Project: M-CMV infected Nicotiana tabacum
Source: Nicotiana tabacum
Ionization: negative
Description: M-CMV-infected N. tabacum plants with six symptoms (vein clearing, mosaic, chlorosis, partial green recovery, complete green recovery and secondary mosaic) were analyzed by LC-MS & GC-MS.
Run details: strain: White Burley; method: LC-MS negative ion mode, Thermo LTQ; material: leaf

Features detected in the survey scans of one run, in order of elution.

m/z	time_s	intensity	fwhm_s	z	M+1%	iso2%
225.2	357	1.2e3	6	-	-	-
98.0	357	1.0e3	4	-	-	-
120.1	357	9.0e2	5	-	-	-
699.6	357	5.5e3	9	1	71	-
494.6	357	4.1e3	4	-	-	-
895.8	357	2.2e3	3	-	-	-
323.4	357	1.8e3	4	-	-	-
728.7	357	1.8e3	4	-	-	-
162.2	357	1.2e3	12	-	-	-
349.4	357	1.2e3	5	-	-	-
867.1	357	1.2e3	3	-	-	-
314.5	357	1.1e3	5	-	-	-
669.6	358	4.8e3	6	-	-	-
763.6	358	4.0e3	8	-	-	-
936.6	358	2.4e3	5	-	-	-
88.0	358	1.5e3	9	-	-	-
825.9	358	1.1e3	4	-	-	-
930.2	358	7.3e2	2	-	-	-
501.5	358	5.0e3	5	1	40	-
226.3	358	1.7e3	22	-	-	-
613.5	358	1.7e3	2	-	-	-
945.0	358	1.6e3	6	-	-	-
631.2	358	1.6e3	7	-	-	-
553.5	358	1.5e3	6	-	-	-
890.0	358	1.5e3	4	-	-	-
491.4	358	1.4e3	3	-	-	-
934.9	358	1.4e3	5	-	-	-
369.5	358	1.2e3	3	-	-	-
462.7	358	1.2e3	2	-	-	-
334.5	358	4.4e3	4	1	38	-
581.5	358	3.1e3	4	-	-	-
871.7	358	2.0e3	6	-	-	-
232.2	358	1.1e3	4	-	-	-
860.6	359	5.0e3	5	-	-	-
901.4	359	2.8e3	6	-	-	-
315.5	359	1.4e3	3	-	-	-
965.6	359	1.3e3	5	-	-	-
899.4	359	1.3e3	6	-	-	-
595.6	359	4.3e3	3	-	-	-
394.4	359	3.8e3	4	-	-	-
582.3	359	3.3e3	3	-	-	-
575.5	359	3.0e3	4	1	46	-
399.3	359	2.3e3	5	-	-	-
665.2	359	1.7e3	4	-	-	-
657.8	359	1.7e3	9	-	-	-
903.0	359	1.6e3	3	-	-	-
914.6	359	1.5e3	3	-	-	-
636.2	359	1.3e3	6	-	-	-
625.5	359	1.3e3	5	-	-	-
264.4	359	1.1e3	7	-	-	-
408.7	359	1.0e3	4	-	-	-
995.5	359	9.2e2	4	-	-	-
452.6	359	8.4e2	2	-	-	-
132.1	359	8.2e2	4	-	-	-
242.4	360	4.3e3	6	-	-	-
241.3	360	3.5e3	3	-	-	-
478.6	360	1.5e3	6	-	-	-
585.6	360	1.5e3	13	-	-	-
799.5	360	1.3e3	4	-	-	-
431.4	360	1.9e3	3	-	-	-
804.7	360	1.9e3	7	-	-	-
536.7	360	1.7e3	9	-	-	-
806.3	360	1.6e3	4	-	-	-
769.3	360	1.4e3	4	-	-	-
865.6	360	1.1e3	2	-	-	-
201.2	360	1.0e3	9	-	-	-
409.5	361	4.5e3	3	1	40	-
729.8	361	2.7e3	9	-	-	-
398.5	361	2.7e3	5	-	-	-
641.5	361	2.1e3	2	-	-	-
90.0	361	1.5e3	10	-	-	-
866.6	361	1.4e3	2	-	-	-
85.0	361	1.3e3	46	-	-	-
399.7	361	4.0e3	3	-	-	-
634.9	361	2.1e3	6	-	-	-
294.4	361	1.3e3	14	-	-	-
985.5	361	8.7e2	2	-	-	-
126.0	361	8.4e2	3	-	-	-
465.6	361	7.6e2	3	-	-	-
349.7	362	4.2e3	1	-	-	-
803.4	362	2.3e3	3	-	-	-
885.5	362	2.1e3	16	-	-	-
864.6	362	1.2e3	6	-	-	-
892.4	362	1.1e3	3	-	-	-
931.3	362	2.4e3	9	-	-	-
239.2	362	2.0e3	17	-	-	-
191.2	362	1.2e3	9	-	-	-
214.3	362	1.1e3	16	-	-	-
915.5	363	3.3e3	5	-	-	-
951.5	363	2.4e3	5	-	-	-
690.5	363	2.2e3	4	-	-	-
703.6	363	2.1e3	8	-	-	-
813.5	363	1.9e3	3	-	-	-
844.0	363	1.5e3	4	-	-	-
429.3	363	1.4e3	10	-	-	-
323.3	363	8.2e2	8	-	-	-
661.8	363	4.9e3	17	-	-	-
912.5	363	3.3e3	8	-	-	-
755.5	363	2.8e3	5	-	-	-
900.8	363	2.1e3	3	-	-	-
919.6	363	2.0e3	3	-	-	-
665.7	363	2.0e3	11	-	-	-
523.5	363	1.9e3	10	-	-	-
539.5	363	1.5e3	4	-	-	-
412.6	363	1.5e3	4	-	-	-
228.3	363	1.1e3	4	-	-	-
964.7	363	6.4e2	5	-	-	-
298.5	363	4.2e3	2	-	-	-
757.7	363	4.0e3	5	-	-	-
916.7	363	3.6e3	4	-	-	-
389.1	363	3.5e3	6	-	-	-
269.4	363	2.9e3	20	-	-	-
815.7	363	2.7e3	2	-	-	-
114.2	363	2.7e3	4	-	-	-
392.8	363	2.4e3	3	-	-	-
299.4	363	2.3e3	5	-	-	-
381.5	363	2.0e3	6	-	-	-
341.6	363	1.5e3	4	-	-	-
515.4	363	1.4e3	10	-	-	-
365.3	363	1.3e3	10	-	-	-
301.4	363	1.2e3	9	-	-	-
235.2	363	1.1e3	20	-	-	-
452.7	364	2.1e3	4	-	-	-
969.6	364	1.9e3	22	-	-	-
705.7	364	1.6e3	11	-	-	-
361.5	364	1.5e3	14	-	-	-
784.7	364	1.3e3	4	-	-	-
555.6	364	1.3e3	3	-	-	-
768.6	364	1.2e3	6	-	-	-
655.8	364	5.4e3	8	-	-	-
922.9	364	2.8e3	5	-	-	-
807.7	364	2.7e3	3	-	-	-
797.7	364	2.4e3	7	-	-	-
942.8	364	2.4e3	6	-	-	-
825.8	364	2.1e3	4	1	80	-
769.7	364	1.8e3	5	1	55	-
677.7	364	1.6e3	7	-	-	-
453.6	364	1.4e3	3	-	-	-
443.4	364	1.1e3	11	-	-	-
961.5	364	1.1e3	7	-	-	-
434.5	364	1.1e3	9	-	-	-
640.1	364	1.1e3	5	-	-	-
174.1	364	1.0e3	19	-	-	-
704.7	364	1.0e3	7	-	-	-
967.4	365	5.3e3	4	1	57	-
956.5	365	2.7e3	6	-	-	-
970.6	365	1.9e3	5	-	-	-
485.6	365	1.7e3	5	-	-	-
670.5	365	1.6e3	12	-	-	-
961.0	365	1.5e3	4	-	-	-
658.7	365	1.5e3	3	-	-	-
553.5	365	1.4e3	12	-	-	-
496.6	365	9.5e2	6	-	-	-
368.3	365	7.5e2	3	-	-	-
767.6	365	2.4e3	12	-	-	-
895.9	365	1.7e3	5	-	-	-
802.8	365	1.2e3	3	-	-	-
501.4	365	1.1e3	10	-	-	-
547.6	365	8.7e2	7	-	-	-
714.7	365	7.9e2	3	-	-	-
853.6	366	4.8e3	4	1	54	28
792.7	366	4.2e3	11	-	-	-
259.3	366	2.2e3	10	-	-	-
624.7	366	2.0e3	5	-	-	-
364.5	366	1.8e3	5	-	-	-
610.7	366	1.5e3	12	-	-	-
353.5	366	1.5e3	4	-	-	-
989.4	366	1.4e3	4	-	-	-
465.6	366	1.3e3	6	-	-	-
824.9	366	1.3e3	8	-	-	-
141.1	366	1.2e3	20	-	-	-
896.3	366	1.2e3	7	-	-	-
811.7	366	1.0e3	3	-	-	-
529.5	366	1.0e3	4	-	-	-
979.6	366	9.9e2	5	-	-	-
120.1	366	9.6e2	6	-	-	-
438.5	366	8.5e2	7	-	-	-
842.6	366	8.4e2	3	-	-	-
351.2	366	3.3e3	5	-	-	-
638.6	366	2.7e3	7	1	62	-
656.7	366	2.1e3	4	-	-	-
415.2	366	2.1e3	9	-	-	-
177.1	366	2.0e3	10	-	-	-
966.8	366	1.9e3	6	-	-	-
687.6	366	1.9e3	7	-	-	-
943.4	366	1.8e3	3	-	-	-
365.5	366	1.7e3	7	-	-	-
686.6	366	1.7e3	7	-	-	-
596.5	366	1.4e3	12	-	-	-
782.7	366	1.3e3	19	-	-	-
928.6	366	1.2e3	7	-	-	-
398.8	366	1.1e3	4	-	-	-
524.6	366	1.0e3	9	-	-	-
908.8	366	9.9e2	2	-	-	-
409.4	367	4.3e3	4	1	29	-
641.6	367	2.9e3	7	-	-	-
396.1	367	2.4e3	9	-	-	-
755.6	367	2.1e3	6	-	-	-
477.6	367	1.9e3	12	-	-	-
623.7	367	1.6e3	6	-	-	-
